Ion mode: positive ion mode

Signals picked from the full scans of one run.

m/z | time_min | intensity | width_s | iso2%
362.234 | 6.64 | 4.8e3 | 2 | -
468.310 | 6.65 | 1.4e4 | 4 | -
261.127 | 6.65 | 3.9e3 | 4 | -
736.481 | 6.66 | 8.5e3 | 4 | -
428.335 | 6.66 | 5.6e3 | 9 | -
362.242 | 6.66 | 4.1e3 | 2 | -
297.239 | 6.66 | 4.0e3 | 4 | -
126.992 | 6.66 | 3.8e3 | 6 | -
375.250 | 6.66 | 3.6e3 | 3 | -
810.590 | 6.67 | 5.2e3 | 6 | -
471.336 | 6.67 | 3.8e3 | 4 | -
272.933 | 6.67 | 5.4e3 | 3 | -
149.082 | 6.67 | 4.3e3 | 59 | -
613.345 | 6.67 | 3.6e3 | 3 | -
766.528 | 6.67 | 3.6e3 | 5 | -
339.154 | 6.68 | 3.8e3 | 4 | -
280.157 | 6.68 | 9.0e3 | 3 | -
692.457 | 6.69 | 7.9e3 | 4 | -
339.159 | 6.69 | 3.7e3 | 3 | -
298.166 | 6.69 | 3.5e3 | 3 | -
627.531 | 6.69 | 5.3e3 | 14 | -
722.503 | 6.69 | 5.2e3 | 5 | -
150.101 | 6.69 | 3.5e3 | 19 | -
349.292 | 6.70 | 1.5e4 | 3 | -
151.096 | 6.70 | 6.7e3 | 3 | -
394.351 | 6.70 | 6.1e3 | 3 | -
182.961 | 6.70 | 3.7e3 | 46 | -
372.280 | 6.70 | 7.2e3 | 2 | -
464.534 | 6.72 | 8.0e3 | 3 | -
678.474 | 6.72 | 7.3e3 | 5 | -
450.288 | 6.72 | 5.2e3 | 3 | -
502.262 | 6.72 | 1.1e4 | 5 | -
228.233 | 6.72 | 9.7e3 | 3 | -
125.083 | 6.72 | 7.2e3 | 15 | -
452.312 | 6.73 | 2.3e4 | 5 | -
648.432 | 6.73 | 6.9e3 | 4 | -
810.602 | 6.74 | 5.3e3 | 3 | -
261.130 | 6.74 | 4.3e3 | 8 | -
634.449 | 6.74 | 1.0e4 | 5 | -
115.963 | 6.74 | 9.1e3 | 150 | -
428.330 | 6.74 | 5.7e3 | 4 | -
362.237 | 6.74 | 4.1e3 | 5 | -
412.778 | 6.75 | 4.6e3 | 18 | -
400.271 | 6.75 | 4.2e3 | 7 | -
590.425 | 6.76 | 1.2e4 | 5 | -
627.538 | 6.76 | 4.7e3 | 5 | -
231.907 | 6.76 | 4.1e3 | 3 | -
604.410 | 6.77 | 5.9e3 | 5 | -
272.933 | 6.77 | 5.0e3 | 8 | -
337.103 | 6.77 | 4.8e3 | 41 | -
478.329 | 6.78 | 5.2e3 | 20 | -
551.354 | 6.78 | 4.0e3 | 5 | -
546.399 | 6.78 | 1.0e4 | 5 | 21
490.328 | 6.79 | 8.4e3 | 4 | -
234.037 | 6.79 | 4.7e3 | 3 | -
372.273 | 6.79 | 4.2e3 | 33 | -
471.331 | 6.79 | 3.7e3 | 6 | -
560.387 | 6.80 | 5.7e3 | 3 | -
362.241 | 6.80 | 4.7e3 | 5 | -
502.369 | 6.80 | 6.6e3 | 3 | -
507.327 | 6.80 | 5.3e3 | 5 | -
759.569 | 6.80 | 5.2e3 | 30 | -
458.345 | 6.81 | 3.8e3 | 3 | -
144.979 | 6.81 | 7.8e3 | 3 | -
360.361 | 6.81 | 7.6e3 | 4 | -
463.304 | 6.81 | 5.7e3 | 5 | -
419.273 | 6.82 | 6.2e3 | 4 | -
400.271 | 6.82 | 4.5e3 | 4 | -
369.354 | 6.82 | 3.9e3 | 8 | -
419.279 | 6.83 | 5.3e3 | 5 | -
234.040 | 6.83 | 4.7e3 | 9 | -
722.513 | 6.84 | 4.6e3 | 4 | -
124.961 | 6.84 | 4.0e3 | 15 | -
117.958 | 6.84 | 4.0e3 | 150 | -
474.291 | 6.84 | 3.6e3 | 3 | -
215.089 | 6.86 | 5.1e3 | 2 | -
209.188 | 6.86 | 4.2e3 | 3 | -
209.191 | 6.87 | 4.5e3 | 4 | -
306.170 | 6.87 | 4.4e3 | 3 | -
341.303 | 6.87 | 2.4e4 | 4 | -
454.389 | 6.88 | 2.2e4 | 3 | 4
504.304 | 6.88 | 6.0e3 | 4 | -
387.205 | 6.88 | 4.7e3 | 4 | -
285.241 | 6.88 | 1.3e4 | 4 | -
260.638 | 6.88 | 4.9e3 | 4 | -
400.276 | 6.88 | 4.6e3 | 3 | -
353.268 | 6.89 | 2.2e4 | 4 | -
437.216 | 6.89 | 8.3e3 | 4 | -
375.249 | 6.89 | 2.5e4 | 4 | -
261.219 | 6.89 | 8.5e3 | 2 | -
354.276 | 6.89 | 8.0e3 | 2 | -
546.351 | 6.89 | 7.2e3 | 4 | -
196.611 | 6.89 | 3.6e3 | 3 | -
281.662 | 6.90 | 8.1e3 | 4 | -
400.271 | 6.90 | 4.1e3 | 2 | -
104.106 | 6.90 | 9.7e3 | 4 | -
312.360 | 6.91 | 4.2e3 | 4 | -
234.037 | 6.92 | 5.0e3 | 6 | -
400.379 | 6.92 | 4.3e3 | 4 | -
413.269 | 6.93 | 6.2e3 | 27 | -
